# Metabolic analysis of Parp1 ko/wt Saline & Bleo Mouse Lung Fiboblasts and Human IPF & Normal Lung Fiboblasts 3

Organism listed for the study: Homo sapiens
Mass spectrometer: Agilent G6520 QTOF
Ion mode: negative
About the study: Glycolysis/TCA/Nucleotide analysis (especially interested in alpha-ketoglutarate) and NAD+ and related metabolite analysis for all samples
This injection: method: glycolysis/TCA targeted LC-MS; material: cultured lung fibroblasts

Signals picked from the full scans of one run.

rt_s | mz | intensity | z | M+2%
1265 | 463.989 | 5.8e2 | - | -
1266 | 364.891 | 6.0e2 | - | -
1268 | 371.537 | 1.6e3 | 2 | -
1269 | 292.890 | 1.0e3 | - | -
1269 | 230.912 | 7.0e2 | - | -
1270 | 241.217 | 7.8e2 | - | -
1271 | 1063.016 | 7.5e2 | - | -
1271 | 782.029 | 6.9e2 | - | -
1273 | 155.946 | 9.6e2 | - | -
1273 | 248.043 | 8.5e2 | - | -
1273 | 281.246 | 8.2e2 | - | -
1273 | 209.935 | 8.0e2 | - | -
1274 | 744.079 | 1.4e3 | 1 | -
1274 | 157.122 | 1.4e3 | - | -
1274 | 984.016 | 1.1e3 | - | -
1274 | 766.100 | 7.0e2 | - | -
1274 | 332.911 | 6.2e2 | - | -
1275 | 248.883 | 1.0e3 | - | -
1275 | 325.017 | 1.0e3 | - | -
1275 | 274.052 | 7.1e2 | - | -
1275 | 345.086 | 6.4e2 | - | -
1276 | 306.074 | 1.1e3 | - | -
1277 | 882.016 | 5.9e2 | - | -
1278 | 402.012 | 7.3e2 | - | -
1278 | 382.550 | 6.7e2 | - | -
1279 | 155.946 | 9.9e2 | - | -
1279 | 250.978 | 6.7e2 | - | -
1279 | 364.886 | 6.5e2 | - | -
1280 | 229.009 | 7.6e2 | - | -
1281 | 330.915 | 1.2e3 | - | -
1282 | 402.007 | 9.7e2 | - | -
1282 | 171.136 | 7.1e2 | - | -
1282 | 371.532 | 6.4e2 | - | -
1283 | 519.931 | 1.2e3 | - | -
1283 | 168.912 | 1.2e3 | - | -
1283 | 176.043 | 8.4e2 | - | -
1284 | 257.924 | 8.0e2 | - | -
1284 | 263.053 | 5.9e2 | - | -
1286 | 325.019 | 9.3e2 | - | -
1287 | 256.235 | 1.4e3 | - | -
1287 | 116.966 | 1.0e3 | - | -
1287 | 134.891 | 6.9e2 | - | -
1288 | 192.899 | 1.2e3 | - | -
1289 | 261.058 | 1.4e3 | - | -
1289 | 270.934 | 1.0e3 | - | -
1289 | 1008.000 | 6.6e2 | - | -
1290 | 156.989 | 1.4e3 | - | -
1290 | 150.941 | 5.9e2 | - | -
1291 | 288.908 | 1.6e3 | - | -
1291 | 287.911 | 8.1e2 | - | -
1291 | 241.220 | 6.7e2 | - | -
1292 | 246.889 | 1.7e3 | - | -
1294 | 270.931 | 1.0e3 | - | -
1294 | 241.214 | 7.0e2 | - | -
1295 | 487.280 | 8.5e2 | - | -
1295 | 229.012 | 7.7e2 | - | -
1295 | 364.889 | 6.9e2 | - | -
1295 | 274.050 | 6.6e2 | - | -
1296 | 330.911 | 1.4e3 | 1 | -
1297 | 338.993 | 1.2e3 | - | -
1297 | 119.135 | 1.1e3 | - | -
1297 | 121.029 | 6.8e2 | - | -
1298 | 504.940 | 9.2e2 | - | -
1299 | 1007.995 | 5.8e2 | - | -
1300 | 558.872 | 8.5e2 | - | -
1302 | 230.913 | 7.7e2 | - | -
1303 | 330.915 | 1.3e3 | - | -
1303 | 542.903 | 6.1e2 | - | -
1304 | 281.248 | 8.9e2 | - | -
1304 | 214.911 | 6.4e2 | - | -
1305 | 194.904 | 8.2e2 | - | -
1305 | 158.925 | 6.9e2 | - | -
1305 | 558.866 | 6.9e2 | - | -
1305 | 259.021 | 6.4e2 | - | -
1305 | 263.048 | 6.0e2 | - | -
1306 | 134.894 | 8.3e2 | - | -
1307 | 968.000 | 1.4e3 | - | -
1307 | 939.996 | 1.0e3 | - | -
1307 | 1040.307 | 1.0e3 | - | -
1307 | 233.922 | 9.9e2 | - | -
1307 | 528.967 | 8.1e2 | - | -
1307 | 227.199 | 6.8e2 | - | -
1307 | 709.936 | 6.6e2 | - | -
1308 | 639.858 | 5.8e2 | - | -
1309 | 285.099 | 1.1e3 | - | -
1309 | 1010.023 | 7.8e2 | - | -
1309 | 114.928 | 7.4e2 | - | -
1309 | 617.873 | 6.7e2 | - | -
1309 | 235.178 | 6.1e2 | - | -
1309 | 346.058 | 5.8e2 | - | -
1310 | 288.905 | 1.4e3 | - | -
1310 | 516.020 | 1.1e3 | - | -
1310 | 241.216 | 7.7e2 | - | -
1310 | 448.004 | 7.5e2 | - | -
1311 | 306.075 | 1.3e3 | - | -
1311 | 270.935 | 1.1e3 | - | -
1311 | 209.933 | 1.0e3 | - | -
1311 | 292.891 | 9.5e2 | - | -
1311 | 655.825 | 8.3e2 | - | -
1312 | 336.899 | 1.3e3 | - | -
1312 | 192.905 | 7.7e2 | - | -
1313 | 364.889 | 6.6e2 | - | -
1313 | 284.269 | 6.5e2 | - | -
1315 | 227.201 | 6.3e2 | - | -
1316 | 603.918 | 6.0e2 | - | -
1317 | 427.020 | 1.2e3 | - | -
1317 | 94.978 | 8.1e2 | - | -
1317 | 115.075 | 7.1e2 | - | -
1319 | 248.041 | 7.8e2 | - | -
1319 | 197.046 | 5.9e2 | - | -
1320 | 192.956 | 1.3e3 | - | -
1322 | 233.926 | 1.2e3 | - | -
1322 | 427.016 | 9.2e2 | - | -
1323 | 256.235 | 1.1e3 | - | -
1324 | 310.899 | 7.9e2 | - | -
1326 | 234.921 | 1.5e3 | - | -
1327 | 176.044 | 1.0e3 | - | -
1327 | 134.893 | 7.0e2 | - | -
1328 | 306.073 | 9.7e2 | - | -
1328 | 388.941 | 6.6e2 | - | -
1329 | 194.939 | 7.7e2 | - | -
1330 | 143.106 | 9.3e2 | - | -
1330 | 292.893 | 8.4e2 | - | -
1330 | 287.912 | 6.8e2 | - | -
1331 | 325.017 | 8.2e2 | - | -
1333 | 260.917 | 5.9e2 | - | -
1334 | 191.020 | 1.2e3 | - | -
1334 | 487.282 | 6.6e2 | - | -
1335 | 882.019 | 8.9e2 | - | -
1335 | 176.983 | 8.3e2 | - | -
1335 | 253.215 | 6.4e2 | - | -
1335 | 255.822 | 6.4e2 | - | -
1336 | 1080.006 | 8.6e2 | - | -
1336 | 299.003 | 6.8e2 | - | -
1337 | 233.923 | 1.4e3 | - | -
1337 | 857.973 | 1.3e3 | - | -
1337 | 856.980 | 8.3e2 | - | -
1337 | 211.928 | 6.9e2 | - | -
1337 | 709.936 | 6.0e2 | - | -
1337 | 250.975 | 5.9e2 | - | -
1337 | 337.896 | 5.9e2 | - | -
1338 | 984.009 | 1.8e3 | - | -
1338 | 827.984 | 1.8e3 | - | -
1338 | 1176.232 | 1.7e3 | 1 | -
1338 | 581.955 | 1.1e3 | - | -
1338 | 935.960 | 9.0e2 | - | -
1338 | 961.007 | 8.6e2 | - | -
1338 | 223.018 | 8.5e2 | - | -
1338 | 978.975 | 8.4e2 | - | -
1338 | 281.248 | 8.0e2 | - | -
1338 | 305.024 | 7.6e2 | - | -
1338 | 1046.006 | 6.2e2 | - | -
1339 | 306.857 | 8.0e2 | - | -
1339 | 248.884 | 7.4e2 | - | -
1339 | 227.201 | 6.0e2 | - | -
1340 | 235.180 | 6.0e2 | - | -
1342 | 230.915 | 9.7e2 | - | -
1342 | 306.853 | 7.5e2 | - | -
1342 | 284.267 | 7.2e2 | - | -
1343 | 259.920 | 9.3e2 | - | -
1343 | 156.942 | 8.5e2 | - | -
1344 | 1005.969 | 9.2e2 | - | -
1344 | 208.071 | 6.7e2 | - | -
1346 | 168.911 | 9.4e2 | - | -
1347 | 234.921 | 1.2e3 | - | -
1349 | 311.910 | 6.3e2 | - | -
1349 | 241.218 | 6.2e2 | - | -
1350 | 257.924 | 1.2e3 | - | -
1350 | 176.984 | 6.5e2 | - | -
1351 | 827.984 | 1.1e3 | - | -
1351 | 543.953 | 8.4e2 | - | -
1351 | 1008.002 | 6.6e2 | - | -
1352 | 959.983 | 1.4e3 | - | -
1353 | 193.053 | 9.0e2 | - | -
1353 | 134.893 | 6.8e2 | - | -
1354 | 306.075 | 1.1e3 | - | -
1354 | 241.214 | 6.3e2 | - | -
1355 | 229.010 | 9.9e2 | - | -
1355 | 1010.023 | 7.9e2 | - | -
1356 | 248.043 | 6.1e2 | - | -
1357 | 94.981 | 1.1e3 | - | -
1357 | 192.902 | 1.1e3 | - | -
1357 | 194.903 | 8.2e2 | - | -
1358 | 92.927 | 6.8e2 | - | -
1359 | 543.956 | 7.9e2 | - | -
1360 | 364.890 | 6.5e2 | - | -
1361 | 143.109 | 7.5e2 | - | -
1361 | 270.879 | 7.3e2 | - | -
1363 | 338.994 | 7.9e2 | - | -
1363 | 581.942 | 7.4e2 | - | -
1363 | 130.087 | 6.6e2 | - | -
1364 | 442.015 | 1.6e3 | 1 | -
1365 | 192.955 | 1.1e3 | - | -
1365 | 522.984 | 8.7e2 | - | -
1366 | 176.983 | 7.8e2 | - | -
1367 | 194.935 | 8.0e2 | - | -
1368 | 505.983 | 9.7e2 | - | -
1368 | 306.852 | 8.8e2 | - | -
1368 | 1080.006 | 7.7e2 | - | -
1368 | 214.912 | 5.9e2 | - | -
1369 | 285.099 | 1.2e3 | - | -
1369 | 755.982 | 9.6e2 | - | -
1370 | 270.933 | 1.0e3 | - | -
1371 | 248.971 | 1.0e3 | - | -
1371 | 115.075 | 7.1e2 | - | -
1372 | 693.968 | 6.1e2 | - | -
1373 | 284.265 | 8.3e2 | - | -
1373 | 152.937 | 7.6e2 | - | -
1373 | 227.203 | 6.5e2 | - | -
1374 | 256.237 | 1.0e3 | - | -
1374 | 192.899 | 6.6e2 | - | -
1376 | 505.992 | 7.7e2 | - | -
1376 | 211.926 | 6.5e2 | - | -
1377 | 119.135 | 1.1e3 | - | -
1378 | 1007.996 | 6.3e2 | - | -
1379 | 156.942 | 9.7e2 | - | -
1379 | 116.968 | 9.6e2 | - | -
1379 | 335.902 | 6.5e2 | - | -
1380 | 157.122 | 1.1e3 | - | -
1380 | 256.234 | 1.0e3 | - | -
1380 | 209.931 | 9.9e2 | - | -
1380 | 306.854 | 7.6e2 | - | -
1381 | 130.086 | 6.6e2 | - | -
1382 | 257.816 | 6.4e2 | - | -
1384 | 134.893 | 6.5e2 | - | -
1384 | 310.899 | 6.3e2 | - | -
1386 | 176.981 | 6.9e2 | - | -
1387 | 246.889 | 1.3e3 | - | -
1387 | 192.900 | 1.1e3 | - | -
1387 | 311.909 | 6.8e2 | - | -
1388 | 209.935 | 8.8e2 | - | -
1388 | 156.989 | 8.5e2 | - | -
1389 | 173.077 | 6.7e2 | - | -
1389 | 396.863 | 5.8e2 | - | -
1390 | 256.235 | 1.3e3 | - | -
1391 | 176.044 | 9.5e2 | - | -
1391 | 214.912 | 5.8e2 | - | -
1392 | 306.078 | 9.6e2 | - | -
1392 | 248.883 | 7.7e2 | - | -
1393 | 134.893 | 7.2e2 | - | -
1394 | 581.954 | 6.6e2 | - | -
1395 | 194.903 | 7.3e2 | - | -
1395 | 229.011 | 7.0e2 | - | -
1396 | 192.902 | 9.1e2 | - | -
1397 | 208.069 | 8.5e2 | - | -
1398 | 116.967 | 9.8e2 | - | -
1398 | 856.985 | 6.0e2 | - | -
1400 | 310.898 | 7.6e2 | - | -
1401 | 605.998 | 1.3e3 | - | -
1401 | 115.075 | 6.9e2 | - | -
1401 | 186.973 | 6.8e2 | - | -
1402 | 94.980 | 7.3e2 | - | -
1403 | 132.935 | 1.2e3 | - | -
1403 | 260.917 | 6.0e2 | - | -
1404 | 233.923 | 1.3e3 | - | -
1404 | 168.912 | 6.3e2 | - | -
1405 | 230.914 | 8.2e2 | - | -
1405 | 364.886 | 5.8e2 | - | -
1406 | 155.946 | 1.3e3 | - | -
1406 | 253.217 | 6.5e2 | - | -
1407 | 259.924 | 9.2e2 | - | -
1407 | 325.018 | 7.7e2 | - | -
1408 | 270.934 | 8.1e2 | - | -
1408 | 281.248 | 7.6e2 | - | -
1408 | 270.878 | 7.2e2 | - | -
1408 | 1034.983 | 6.2e2 | - | -
1409 | 157.122 | 1.1e3 | - | -
1411 | 276.931 | 7.8e2 | - | -
1411 | 287.914 | 6.1e2 | - | -
1411 | 108.902 | 5.8e2 | - | -
1412 | 332.914 | 9.3e2 | - | -
1416 | 246.891 | 1.1e3 | - | -
1416 | 306.077 | 1.0e3 | - | -
1416 | 248.042 | 6.5e2 | - | -
1418 | 984.021 | 9.6e2 | - | -
1418 | 241.215 | 8.3e2 | - | -
1419 | 1042.046 | 1.1e3 | - | -
1420 | 288.907 | 1.5e3 | - | -
1420 | 156.988 | 1.1e3 | - | -
1421 | 132.937 | 1.1e3 | - | -
1421 | 306.073 | 9.4e2 | - | -
1421 | 270.880 | 7.5e2 | - | -
1421 | 130.086 | 6.3e2 | - | -
1423 | 246.888 | 1.1e3 | - | -
1424 | 176.983 | 8.4e2 | - | -
1424 | 306.855 | 7.3e2 | - | -
1425 | 978.975 | 7.3e2 | - | -
1425 | 1010.017 | 7.2e2 | - | -
1425 | 270.931 | 6.9e2 | - | -
1425 | 212.924 | 5.8e2 | - | -
1426 | 984.002 | 1.4e3 | - | -
1428 | 168.912 | 6.8e2 | - | -
1428 | 214.914 | 5.8e2 | - | -
1430 | 292.889 | 1.2e3 | - | -
1430 | 121.032 | 6.5e2 | - | -
1432 | 337.897 | 6.9e2 | - | -
1433 | 248.042 | 6.5e2 | - | -
1434 | 1080.010 | 6.2e2 | - | -
1436 | 312.904 | 1.5e3 | - | -
1436 | 310.899 | 9.4e2 | - | -
1436 | 1005.971 | 7.7e2 | - | -
1436 | 311.909 | 6.4e2 | - | -
1437 | 248.883 | 6.8e2 | - | -
1438 | 281.249 | 6.0e2 | - | -
1439 | 192.953 | 9.0e2 | - | -
1439 | 284.263 | 8.1e2 | - | -
1440 | 314.906 | 1.0e3 | - | -
1440 | 325.017 | 6.0e2 | - | -
1442 | 270.935 | 8.5e2 | - | -
1442 | 996.283 | 6.6e2 | - | -
1443 | 194.904 | 6.2e2 | - | -
1443 | 276.928 | 6.2e2 | - | -
1444 | 331.916 | 7.3e2 | - | -
1444 | 287.911 | 6.8e2 | - | -
1444 | 186.973 | 6.3e2 | - | -
1446 | 192.901 | 8.8e2 | - | -
1446 | 270.881 | 8.4e2 | - | -
1446 | 241.217 | 7.9e2 | - | -
1446 | 211.929 | 6.3e2 | - | -
1447 | 114.925 | 6.0e2 | - | -
1448 | 332.911 | 1.0e3 | - | -
1448 | 116.969 | 9.8e2 | - | -
1448 | 755.982 | 8.4e2 | - | -
1448 | 1063.011 | 6.2e2 | - | -
1448 | 329.922 | 6.2e2 | - | -
1449 | 1031.014 | 1.5e3 | - | -
1449 | 959.979 | 1.3e3 | - | -
1449 | 115.076 | 6.6e2 | - | -
1449 | 171.138 | 6.4e2 | - | -
1450 | 706.992 | 1.7e3 | - | -
1450 | 119.135 | 1.1e3 | - | -
1451 | 288.908 | 1.6e3 | - | -
1452 | 306.076 | 1.1e3 | - | -
1452 | 208.071 | 8.2e2 | - | -
1452 | 152.937 | 7.3e2 | - | -
1452 | 276.931 | 7.2e2 | - | -
1453 | 234.921 | 1.3e3 | - | -
1453 | 314.911 | 7.8e2 | - | -
1453 | 364.884 | 7.4e2 | - | -
1453 | 329.924 | 5.9e2 | - | -
1454 | 257.924 | 9.8e2 | - | -
1454 | 192.956 | 7.7e2 | - | -
1454 | 134.893 | 5.8e2 | - | -
1455 | 260.915 | 7.9e2 | - | -
1455 | 1010.023 | 7.9e2 | - | -
1455 | 1035.001 | 6.4e2 | - | -
1455 | 168.911 | 6.3e2 | - | -
1456 | 331.917 | 8.0e2 | - | -
1457 | 299.004 | 5.9e2 | - | -
1458 | 959.988 | 1.5e3 | - | -
1458 | 1063.019 | 8.7e2 | - | -
1458 | 581.955 | 7.0e2 | - | -
1458 | 173.076 | 6.0e2 | - | -
1459 | 230.917 | 8.6e2 | - | -
1459 | 259.920 | 8.5e2 | - | -
1460 | 270.935 | 6.4e2 | - | -
1462 | 248.972 | 7.4e2 | - | -
1462 | 314.901 | 7.3e2 | - | -
1462 | 305.022 | 5.9e2 | - | -
1462 | 171.101 | 5.8e2 | - | -
1462 | 329.920 | 5.8e2 | - | -
1463 | 306.855 | 6.8e2 | - | -
1463 | 380.905 | 6.0e2 | - | -
1464 | 856.981 | 6.9e2 | - | -
1464 | 263.051 | 6.3e2 | - | -
1464 | 248.885 | 6.0e2 | - | -
1465 | 260.918 | 6.9e2 | - | -
1467 | 176.980 | 7.2e2 | - | -
1467 | 194.903 | 6.7e2 | - | -
1468 | 261.057 | 1.5e3 | - | -
1469 | 285.095 | 1.2e3 | - | -
1469 | 306.072 | 8.7e2 | - | -
1469 | 1007.998 | 6.9e2 | - | -
1470 | 984.007 | 1.3e3 | - | -
1470 | 192.955 | 8.9e2 | - | -
1470 | 287.911 | 6.4e2 | - | -
1472 | 284.266 | 8.4e2 | - | -
1472 | 270.935 | 7.2e2 | - | -
1472 | 227.202 | 5.8e2 | - | -
1473 | 143.106 | 7.6e2 | - | -
1475 | 1005.977 | 7.7e2 | - | -
1475 | 94.979 | 7.2e2 | - | -
1476 | 176.044 | 1.0e3 | - | -
1476 | 364.888 | 7.7e2 | - | -
1477 | 209.934 | 1.1e3 | - | -
1477 | 246.888 | 1.0e3 | - | -
1477 | 248.973 | 7.6e2 | - | -
1477 | 276.929 | 6.7e2 | - | -
1478 | 248.969 | 8.2e2 | - | -
1478 | 129.091 | 5.9e2 | - | -
1479 | 257.924 | 1.3e3 | - | -
1479 | 246.890 | 1.1e3 | - | -
1479 | 256.237 | 9.5e2 | - | -
1481 | 306.076 | 1.0e3 | - | -
1481 | 255.821 | 6.5e2 | - | -
1482 | 292.891 | 1.2e3 | - | -
1482 | 1005.969 | 9.0e2 | - | -
1482 | 152.938 | 7.1e2 | - | -
1482 | 325.016 | 6.9e2 | - | -
1483 | 959.989 | 1.5e3 | - | -
